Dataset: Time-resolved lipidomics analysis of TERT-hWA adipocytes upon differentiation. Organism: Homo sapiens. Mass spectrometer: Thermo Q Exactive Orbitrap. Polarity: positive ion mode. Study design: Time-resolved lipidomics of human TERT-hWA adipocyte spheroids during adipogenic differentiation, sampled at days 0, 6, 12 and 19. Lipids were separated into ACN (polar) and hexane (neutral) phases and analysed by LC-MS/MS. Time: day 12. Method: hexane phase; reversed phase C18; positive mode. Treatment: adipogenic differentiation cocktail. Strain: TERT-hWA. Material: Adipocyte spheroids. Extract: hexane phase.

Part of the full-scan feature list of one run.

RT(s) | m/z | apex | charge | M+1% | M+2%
1264 | 638.6566 | 6.3e4 | - | - | -
1264 | 414.1828 | 5.9e4 | - | - | -
1266 | 441.2974 | 9.9e4 | - | - | -
1266 | 505.8629 | 9.9e4 | - | - | -
1266 | 257.1359 | 9.0e4 | - | - | -
1266 | 274.8812 | 8.7e4 | - | - | -
1266 | 416.3741 | 8.2e4 | - | - | -
1266 | 573.8502 | 8.0e4 | - | - | -
1266 | 286.9071 | 7.7e4 | - | - | -
1266 | 332.2061 | 7.5e4 | - | - | -
1266 | 422.3262 | 7.4e4 | - | - | -
1266 | 641.8374 | 7.3e4 | - | - | -
1266 | 838.8365 | 7.3e4 | - | - | -
1266 | 251.1638 | 6.4e4 | - | - | -
1269 | 986.9106 | 3.5e5 | 1 | 87 | 24
1269 | 933.7872 | 3.0e5 | 1 | 58 | -
1269 | 975.7587 | 2.3e5 | 1 | 66 | -
1269 | 972.8960 | 2.2e5 | 1 | 75 | -
1269 | 944.8634 | 1.8e5 | 1 | 65 | -
1269 | 366.2636 | 8.1e4 | - | - | -
1269 | 919.7735 | 8.0e4 | - | - | -
1269 | 651.8670 | 6.8e4 | - | - | -
1269 | 264.9282 | 6.7e4 | - | - | -
1271 | 914.8162 | 3.6e5 | 1 | 64 | -
1271 | 903.8936 | 9.5e4 | - | - | -
1271 | 374.0629 | 9.0e4 | - | - | -
1271 | 750.7941 | 7.5e4 | - | - | -
1274 | 350.3268 | 3.8e5 | - | - | -
1274 | 368.4249 | 6.3e4 | - | - | -
1274 | 274.1643 | 5.3e4 | - | - | -
1277 | 283.1903 | 1.2e5 | - | - | -
1277 | 318.1909 | 9.0e4 | - | - | -
1277 | 1015.8514 | 8.1e4 | - | - | -
1277 | 284.9931 | 7.9e4 | - | - | -
1277 | 272.2588 | 7.5e4 | - | - | -
1277 | 422.2900 | 6.9e4 | - | - | -
1277 | 322.2220 | 5.9e4 | - | - | -
1277 | 368.2639 | 5.6e4 | - | - | -
1279 | 992.8870 | 2.9e5 | 1 | 67 | -
1279 | 859.7744 | 2.8e5 | - | - | -
1279 | 1017.7319 | 2.7e5 | 1 | 70 | -
1279 | 269.2104 | 1.9e5 | - | - | -
1279 | 966.7352 | 1.8e5 | - | - | -
1279 | 1075.6864 | 1.4e5 | 1 | 72 | -
1279 | 1153.7021 | 1.2e5 | - | - | -
1279 | 293.2102 | 7.5e4 | - | - | -
1282 | 939.7137 | 3.4e5 | 1 | 68 | 43
1282 | 876.6616 | 3.0e5 | 1 | 82 | -
1282 | 1085.7187 | 2.3e5 | 1 | 91 | -
1282 | 310.2229 | 1.4e5 | - | - | -
1282 | 1007.7050 | 1.3e5 | - | - | -
1282 | 881.6852 | 1.2e5 | - | - | -
1282 | 980.8460 | 1.1e5 | 1 | 85 | -
1282 | 760.2215 | 9.3e4 | - | - | -
1282 | 560.4236 | 9.0e4 | - | - | -
1282 | 388.2537 | 7.3e4 | - | - | -
1282 | 262.1648 | 6.2e4 | - | - | -
1285 | 832.7770 | 1.8e5 | - | - | -
1285 | 377.3267 | 7.8e4 | - | - | -
1285 | 286.2011 | 7.1e4 | - | - | -
1285 | 359.2404 | 6.8e4 | - | - | -
1285 | 957.8616 | 6.8e4 | - | - | -
1287 | 860.8068 | 1.4e5 | 1 | 60 | -
1290 | 850.6291 | 1.4e5 | - | - | -
1290 | 328.2480 | 7.6e4 | - | - | -
1290 | 288.1805 | 7.2e4 | - | - | -
1290 | 851.0145 | 6.5e4 | - | - | -
1293 | 913.6997 | 2.9e5 | 1 | 75 | 44
1293 | 881.8263 | 2.9e5 | - | - | -
1293 | 991.7151 | 2.9e5 | 1 | 61 | -
1293 | 1059.7038 | 2.2e5 | 1 | 74 | -
1293 | 1127.6918 | 1.3e5 | - | - | -
1293 | 1049.6745 | 1.2e5 | 1 | 53 | -
1293 | 615.4867 | 8.7e4 | - | - | -
1293 | 1117.6627 | 8.2e4 | - | - | -
1293 | 355.2884 | 7.7e4 | - | - | -
1293 | 1008.7053 | 7.5e4 | - | - | -
1293 | 362.2257 | 6.2e4 | - | - | -
1296 | 833.7591 | 3.4e5 | - | - | -
1296 | 966.8695 | 1.9e5 | 1 | 75 | -
1296 | 981.6896 | 1.0e5 | - | - | -
1296 | 838.8383 | 7.5e4 | - | - | -
1296 | 304.2998 | 6.5e4 | - | - | -
1298 | 306.2429 | 9.6e4 | - | - | -
1301 | 942.8473 | 1.1e5 | 1 | 65 | -
1301 | 921.7900 | 9.5e4 | 1 | 93 | -
1303 | 772.2747 | 8.8e4 | - | - | -
1303 | 513.4198 | 7.6e4 | - | - | -
1303 | 400.2333 | 7.3e4 | - | - | -
1303 | 368.2920 | 7.0e4 | - | - | -
1303 | 460.3062 | 6.1e4 | - | - | -
1303 | 406.2799 | 6.1e4 | - | - | -
1309 | 894.8475 | 3.6e5 | 1 | 69 | -
1309 | 760.8232 | 1.6e5 | - | - | -
1309 | 965.6985 | 1.0e5 | - | - | -
1309 | 980.8620 | 8.8e4 | - | - | -
1309 | 963.8206 | 7.5e4 | - | - | -
1309 | 388.2545 | 7.4e4 | - | - | -
1311 | 895.7723 | 3.6e5 | 1 | 69 | 23
1311 | 867.8167 | 1.9e5 | - | - | -
1311 | 839.7471 | 1.5e5 | - | - | -
1311 | 328.3576 | 1.1e5 | - | - | -
1311 | 887.6846 | 1.1e5 | - | - | -
1311 | 646.4596 | 6.9e4 | - | - | -
1311 | 290.2846 | 6.9e4 | - | - | -
1314 | 464.3743 | 1.9e5 | - | - | -
1314 | 867.7420 | 8.8e4 | - | - | -
1314 | 450.3580 | 7.3e4 | - | - | -
1314 | 612.5566 | 6.7e4 | - | - | -
1314 | 446.8883 | 6.3e4 | - | - | -
1314 | 414.1832 | 6.1e4 | - | - | -
1314 | 326.2688 | 5.7e4 | - | - | -
1317 | 358.2504 | 7.7e4 | - | - | -
1317 | 400.2972 | 6.8e4 | - | - | -
1317 | 272.2222 | 6.1e4 | - | - | -
1319 | 843.7418 | 2.1e5 | 1 | 69 | -
1319 | 841.6680 | 1.0e5 | 1 | 47 | -
1322 | 808.7773 | 2.9e5 | 1 | 56 | -
1322 | 813.7322 | 1.5e5 | 1 | 60 | -
1322 | 359.2049 | 7.0e4 | - | - | -
1322 | 299.1467 | 6.3e4 | - | - | -
1322 | 465.3777 | 6.2e4 | - | - | -
1325 | 869.6997 | 3.8e5 | 1 | 62 | -
1325 | 324.2173 | 3.0e5 | - | - | -
1325 | 951.7789 | 2.9e5 | 1 | 63 | -
1325 | 843.6841 | 2.5e5 | - | - | -
1325 | 885.7313 | 8.5e4 | - | - | -
1325 | 374.0635 | 8.0e4 | - | - | -
1325 | 895.7160 | 7.4e4 | - | - | -
1328 | 569.4338 | 2.8e5 | 1 | 35 | -
1328 | 255.0588 | 2.0e5 | - | - | -
1328 | 961.8214 | 1.7e5 | 1 | 66 | -
1328 | 422.3267 | 8.0e4 | - | - | -
1328 | 838.8401 | 6.8e4 | - | - | -
1328 | 271.1153 | 6.5e4 | - | - | -
1328 | 577.5394 | 6.5e4 | - | - | -
1330 | 372.0664 | 7.6e4 | - | - | -
1333 | 933.8641 | 3.4e5 | - | - | -
1333 | 692.8357 | 2.1e5 | - | - | -
1333 | 515.8926 | 1.6e5 | - | - | -
1333 | 378.9008 | 8.0e4 | - | - | -
1333 | 905.7606 | 7.5e4 | - | - | -
1336 | 988.9270 | 1.0e5 | 1 | 71 | -
1336 | 641.8388 | 8.7e4 | - | - | -
1336 | 531.4782 | 6.8e4 | - | - | -
1336 | 709.8264 | 6.7e4 | - | - | -
1338 | 422.8824 | 2.2e5 | - | - | -
1338 | 268.2121 | 2.0e5 | - | - | -
1338 | 546.8322 | 1.7e5 | - | - | -
1338 | 490.8701 | 1.6e5 | - | - | -
1338 | 286.2379 | 1.2e5 | - | - | -
1338 | 682.8072 | 1.1e5 | - | - | -
1338 | 386.1519 | 1.1e5 | - | - | -
1338 | 665.4615 | 1.0e5 | - | - | -
1338 | 982.8803 | 1.0e5 | 1 | 83 | -
1338 | 326.3421 | 6.8e4 | - | - | -
1338 | 604.7904 | 6.4e4 | - | - | -
1338 | 303.2896 | 6.0e4 | - | - | -
1338 | 268.1758 | 5.4e4 | - | - | -
1341 | 556.8609 | 3.6e5 | - | - | -
1341 | 386.3785 | 3.4e5 | 1 | 29 | -
1341 | 378.2491 | 2.9e5 | - | - | -
1341 | 634.8770 | 2.7e5 | - | - | -
1341 | 447.9048 | 2.4e5 | - | - | -
1341 | 257.2267 | 1.4e5 | - | - | -
1341 | 287.2735 | 1.1e5 | - | - | -
1341 | 658.6521 | 1.1e5 | - | - | -
1341 | 259.2423 | 1.1e5 | - | - | -
1341 | 271.2271 | 9.2e4 | - | - | -
1341 | 263.0819 | 9.2e4 | - | - | -
1341 | 344.1048 | 8.3e4 | - | - | -
1341 | 470.8125 | 8.1e4 | - | - | -
1341 | 694.8328 | 7.8e4 | - | - | -
1341 | 684.8043 | 7.6e4 | - | - | -
1341 | 368.4255 | 7.3e4 | - | - | -
1341 | 283.2264 | 7.1e4 | - | - | -
1341 | 298.2460 | 5.8e4 | - | - | -
1344 | 447.3476 | 3.0e5 | 1 | 32 | -
1344 | 330.2196 | 2.9e5 | - | - | -
1344 | 624.8483 | 2.6e5 | - | - | -
1344 | 388.3427 | 2.6e5 | - | - | -
1344 | 696.6077 | 2.0e5 | 1 | 53 | -
1344 | 703.7101 | 2.0e5 | 1 | 59 | -
1344 | 403.2331 | 1.4e5 | - | - | -
1344 | 614.8196 | 1.3e5 | - | - | -
1344 | 573.8510 | 1.1e5 | - | - | -
1344 | 679.6280 | 1.0e5 | - | - | -
1344 | 626.8454 | 9.7e4 | - | - | -
1344 | 538.8004 | 5.8e4 | - | - | -
1344 | 719.8551 | 5.7e4 | - | - | -
1347 | 702.8644 | 1.9e5 | - | - | -
1347 | 888.8397 | 1.3e5 | - | - | -
1347 | 860.8080 | 1.0e5 | - | - | -
1347 | 616.8165 | 9.8e4 | - | - | -
1347 | 330.3006 | 6.1e4 | - | - | -
1347 | 754.3390 | 6.0e4 | - | - | -
1347 | 312.2532 | 5.8e4 | - | - | -
1349 | 944.8642 | 1.9e5 | 1 | 68 | -
1349 | 548.8292 | 1.2e5 | - | - | -
1349 | 651.8677 | 8.3e4 | - | - | -
